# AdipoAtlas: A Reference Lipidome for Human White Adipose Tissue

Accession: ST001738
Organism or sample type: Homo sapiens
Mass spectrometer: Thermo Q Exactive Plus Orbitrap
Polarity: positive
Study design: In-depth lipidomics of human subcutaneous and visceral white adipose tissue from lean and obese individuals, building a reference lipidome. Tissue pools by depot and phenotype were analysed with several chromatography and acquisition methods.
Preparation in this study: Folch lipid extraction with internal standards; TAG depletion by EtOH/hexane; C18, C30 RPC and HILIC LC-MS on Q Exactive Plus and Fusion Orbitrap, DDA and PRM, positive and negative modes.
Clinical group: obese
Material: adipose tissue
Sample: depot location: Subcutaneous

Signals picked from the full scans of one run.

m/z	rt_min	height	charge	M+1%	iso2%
832.583	6.33	4.2e6	1	54	-
770.607	6.33	4.2e6	1	51	25
791.576	6.33	3.8e6	-	-	-
886.554	6.33	3.8e6	1	53	-
792.590	6.33	3.8e6	1	52	-
816.588	6.33	3.7e6	1	46	-
802.536	6.33	3.5e6	1	49	-
742.575	6.36	5.1e7	1	47	-
744.591	6.36	2.5e7	1	44	10
764.557	6.36	2.4e7	1	46	-
768.591	6.36	1.8e7	1	49	-
766.574	6.36	1.3e7	1	48	-
790.572	6.36	8.1e6	-	-	-
199.001	6.36	8.1e6	-	-	-
284.972	6.36	5.4e6	-	-	-
181.028	6.36	3.6e6	1	7	-
786.601	6.39	9.0e7	1	47	-
784.585	6.39	5.1e7	1	48	-
808.583	6.39	3.6e7	1	49	-
806.567	6.39	2.0e7	1	55	-
810.600	6.39	1.2e7	1	48	-
214.090	6.43	7.4e7	1	11	5
163.098	6.43	8.3e6	1	10	-
158.027	6.43	6.3e6	1	7	4
788.616	6.44	3.7e7	1	46	12
199.001	6.45	5.5e6	-	-	-
782.567	6.46	4.6e7	1	47	-
716.559	6.46	6.4e6	1	44	-
268.998	6.46	5.9e6	-	-	-
780.551	6.47	3.3e7	1	49	-
760.585	6.49	1.7e8	1	44	11
758.569	6.49	1.4e8	1	47	-
718.575	6.49	9.4e6	1	42	11
770.606	6.49	4.8e6	1	53	-
753.613	6.53	7.9e7	1	43	10
775.595	6.53	1.4e7	1	49	11
752.607	6.53	4.9e6	-	-	-
746.570	6.53	4.1e6	1	41	-
732.554	6.54	6.1e7	1	44	-
754.536	6.54	9.6e6	-	-	-
199.001	6.54	6.4e6	-	-	-
734.569	6.59	9.5e7	1	42	10
756.552	6.59	1.8e7	1	46	-
744.590	6.59	1.1e7	1	44	-
746.606	6.59	9.6e6	1	50	-
720.554	6.59	5.8e6	-	-	-
730.538	6.59	5.0e6	-	-	-
755.539	6.59	4.9e6	-	-	-
706.538	6.62	2.1e7	1	42	10
728.520	6.62	3.9e6	1	38	-
158.027	6.64	4.5e6	-	-	-
720.590	6.65	5.5e6	1	46	-
163.098	6.66	5.4e6	1	8	-
270.155	6.70	4.4e6	1	12	-
275.110	6.71	6.6e6	1	11	-
181.029	6.71	5.1e6	1	8	-
253.128	6.71	4.4e6	1	10	2
199.001	6.72	9.5e6	-	-	-
214.090	6.76	5.7e7	-	-	-
186.995	6.77	5.1e6	-	-	-
268.998	6.77	4.1e6	-	-	-
181.029	6.83	4.7e6	-	-	-
153.114	6.83	3.7e6	1	7	-
199.001	6.89	1.1e7	1	7	41
181.029	6.89	6.1e6	1	6	-
157.975	6.89	4.9e6	1	4	38
186.996	6.89	3.7e6	-	-	-
199.001	6.95	9.3e6	1	7	38
181.029	6.95	6.7e6	1	6	-
186.996	6.95	4.6e6	1	5	-
268.999	6.95	3.5e6	1	4	-
314.181	7.15	1.3e7	1	13	-
319.137	7.15	6.1e6	1	13	-
163.098	7.18	5.2e6	-	-	-
214.090	7.21	5.4e7	1	0	5
181.029	7.25	5.1e6	-	-	-
181.029	7.35	6.7e6	1	6	-
163.098	7.37	4.4e6	-	-	-
181.029	7.39	4.9e6	-	-	-
214.090	7.40	4.5e7	-	-	-
157.975	7.40	3.8e6	1	5	38
163.098	7.43	5.0e6	1	8	-
811.669	7.47	1.9e7	1	52	-
181.029	7.47	5.4e6	1	7	-
835.666	7.47	3.8e6	1	57	10
199.001	7.52	6.3e6	-	-	-
181.029	7.52	4.1e6	-	-	-
813.684	7.53	5.4e7	1	51	11
811.669	7.53	2.0e7	1	56	-
785.653	7.53	1.8e7	1	52	-
799.669	7.53	8.8e6	1	50	-
705.590	7.53	8.3e6	1	43	10
835.666	7.53	4.4e6	1	56	12
214.090	7.53	7.2e7	1	0	-
158.027	7.53	6.2e6	1	6	4
815.700	7.59	7.0e6	1	52	-
801.685	7.59	5.2e6	-	-	-
738.647	7.66	2.7e7	1	44	10
757.622	7.66	8.7e6	1	50	-
814.688	7.66	4.9e6	-	-	-
787.669	7.66	2.7e7	1	48	13
759.637	7.66	2.1e7	1	46	10
815.700	7.66	8.3e6	1	53	14
801.684	7.66	6.0e6	1	54	13
773.653	7.66	4.0e6	1	44	13
729.590	7.69	1.3e7	1	46	-
199.001	7.69	6.8e6	-	-	-
157.975	7.69	3.7e6	-	-	-
731.606	7.72	3.1e7	1	46	11
717.590	7.74	6.1e6	1	43	10
181.028	7.74	5.5e6	1	7	-
358.207	7.78	5.7e6	1	16	-
703.574	7.80	2.5e8	1	43	10
701.559	7.80	4.6e7	1	43	-
214.090	7.84	8.4e7	-	-	-
158.027	7.84	8.3e6	1	6	5
163.098	7.84	6.6e6	-	-	-
216.085	7.84	4.0e6	-	-	-
212.074	7.84	4.0e6	-	-	-
675.544	7.85	3.8e7	1	39	9
689.559	7.85	1.7e7	1	44	10
725.556	7.85	8.5e6	1	43	10
426.358	7.85	4.8e6	1	24	3
184.073	7.85	4.5e6	1	8	-
158.027	7.89	5.6e6	-	-	-
163.098	7.91	5.8e6	1	9	-
647.512	7.98	4.2e7	1	38	8
669.494	7.98	5.0e6	1	39	7
403.361	7.98	1.2e7	1	22	3
400.342	7.98	4.4e6	1	24	-
524.372	8.06	4.1e6	1	27	4
480.345	8.09	1.3e7	1	26	4
181.029	8.09	5.5e6	-	-	-
529.400	8.10	1.8e7	1	26	4
522.356	8.10	4.0e6	1	26	4
199.001	8.12	7.6e6	1	7	-
381.368	8.17	6.9e6	1	20	2
199.001	8.17	6.9e6	-	-	-
520.340	8.17	3.6e6	1	28	4
158.027	8.22	4.2e6	-	-	-
163.098	8.23	4.3e6	1	9	-
496.340	8.24	1.1e7	1	25	3
544.340	8.25	1.0e7	1	30	-
524.372	8.26	2.3e7	1	29	5
546.354	8.26	4.0e6	1	27	5
214.090	8.30	5.6e7	-	-	-
529.400	8.31	1.2e8	1	28	4
522.356	8.31	2.7e7	1	27	3
199.001	8.31	8.2e6	-	-	-
528.394	8.31	7.7e6	-	-	-
551.382	8.32	1.0e7	1	30	5
181.029	8.32	7.2e6	1	7	-
402.234	8.32	6.2e6	1	18	-
181.029	8.36	6.5e6	-	-	-
520.340	8.39	2.0e7	1	28	4
518.322	8.39	5.4e6	1	26	-
163.098	8.40	4.4e6	-	-	-
496.340	8.43	4.4e7	1	27	4
518.322	8.43	4.6e6	1	25	-
181.029	8.47	6.1e6	-	-	-
494.325	8.48	4.7e6	1	25	-
482.325	8.52	4.1e6	1	25	4
214.090	8.53	4.7e7	-	-	-
181.029	8.54	7.3e6	-	-	-
214.090	8.60	4.9e7	-	-	-
199.001	8.68	7.3e6	1	7	40
181.029	8.68	7.0e6	1	7	-
163.098	8.74	3.8e6	1	9	-
181.029	8.78	5.4e6	-	-	-
446.260	8.78	3.6e6	1	18	3
214.090	8.93	4.4e7	-	-	-
181.029	8.95	7.3e6	1	7	-
291.236	8.95	6.1e6	1	15	-
163.098	8.97	4.0e6	1	9	-
158.027	8.98	5.0e6	1	7	5
181.029	9.00	5.8e6	-	-	-
214.090	9.06	4.9e7	-	-	-
158.027	9.07	3.9e6	-	-	-
214.090	9.13	5.6e7	-	-	-
157.975	9.16	3.7e6	-	-	-
214.090	9.24	5.3e7	-	-	-
181.029	9.31	7.1e6	-	-	-
214.090	9.33	5.1e7	-	-	-
214.090	9.36	5.0e7	-	-	-
163.098	9.36	4.4e6	1	8	-
158.027	9.36	3.7e6	-	-	-
199.001	9.45	7.3e6	-	-	-
181.029	9.46	6.6e6	-	-	-
158.027	9.51	3.9e6	-	-	-
158.027	9.56	4.2e6	-	-	-
214.090	9.58	5.3e7	-	-	-
214.090	9.61	6.0e7	-	-	-
163.098	9.67	5.0e6	1	9	-
214.090	9.70	6.1e7	-	-	-
235.238	9.73	5.6e7	1	13	1
235.238	9.78	4.9e7	1	13	-
157.975	9.78	3.6e6	1	4	-
214.090	9.79	5.4e7	-	-	-
181.029	9.81	6.3e6	-	-	-
199.001	9.82	7.3e6	-	-	-
